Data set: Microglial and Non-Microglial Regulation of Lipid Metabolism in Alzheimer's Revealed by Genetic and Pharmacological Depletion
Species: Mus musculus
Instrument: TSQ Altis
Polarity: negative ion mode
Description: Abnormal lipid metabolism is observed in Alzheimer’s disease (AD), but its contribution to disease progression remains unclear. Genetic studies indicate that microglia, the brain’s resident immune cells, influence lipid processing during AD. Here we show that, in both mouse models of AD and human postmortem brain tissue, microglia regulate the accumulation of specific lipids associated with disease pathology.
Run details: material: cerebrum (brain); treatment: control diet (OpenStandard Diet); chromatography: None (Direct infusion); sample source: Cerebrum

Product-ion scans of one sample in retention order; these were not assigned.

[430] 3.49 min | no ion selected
strong (>30%): 550.4185 551.3459 564.5497 565.3695
medium (5-30%): 598.2500 621.4225
weak (<5%): 536.3368

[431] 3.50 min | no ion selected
strong (>30%): 550.4964 564.5113
medium (5-30%): 551.4771 562.6667 565.5375 573.4176 619.5845 678.4213
weak (<5%): 579.6680 647.7625

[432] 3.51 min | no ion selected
strong (>30%): 550.3902 564.4558
medium (5-30%): 551.4261 552.5833 554.2526 565.0839 565.6137 648.6671 673.5011
weak (<5%): 647.5833

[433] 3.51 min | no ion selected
strong (>30%): 550.4115 564.4053
medium (5-30%): 551.3954 565.4859 589.1678 595.7500 646.6580 647.5043 661.9194 688.4167

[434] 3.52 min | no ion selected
strong (>30%): 550.4880 564.4075 565.3022 646.7415
medium (5-30%): 515.2510 551.4199 593.5015 602.2500 606.8337 647.4236

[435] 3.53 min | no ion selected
strong (>30%): 550.4575 564.4559 565.4182
medium (5-30%): 537.6667 539.1667 551.2514 589.2020 646.8333 647.7672

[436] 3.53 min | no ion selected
strong (>30%): 550.4047 564.4886 565.5377
medium (5-30%): 551.7500 566.3336 620.5793 646.3616 677.6669

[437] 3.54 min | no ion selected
strong (>30%): 550.4586 564.5028
medium (5-30%): 551.5103 565.4594 620.5837 646.4507 668.6675
weak (<5%): 511.4196 593.6679 676.5833

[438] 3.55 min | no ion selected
strong (>30%): 550.4592 564.4774
medium (5-30%): 565.3827 634.6423 644.6667 646.6766

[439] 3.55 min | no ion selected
strong (>30%): 537.3342 550.4392 564.5118
medium (5-30%): 551.5989 557.2500 565.2333 566.3333 593.5000 646.8354 647.4182

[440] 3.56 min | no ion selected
strong (>30%): 550.3741 564.5146
medium (5-30%): 551.5569 565.5952 566.2502 646.5988 647.5599 649.8333 663.7500
weak (<5%): 665.2515

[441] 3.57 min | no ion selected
strong (>30%): 550.4175 564.3720
medium (5-30%): 551.3406 560.3333 565.6354 592.6584 659.6432
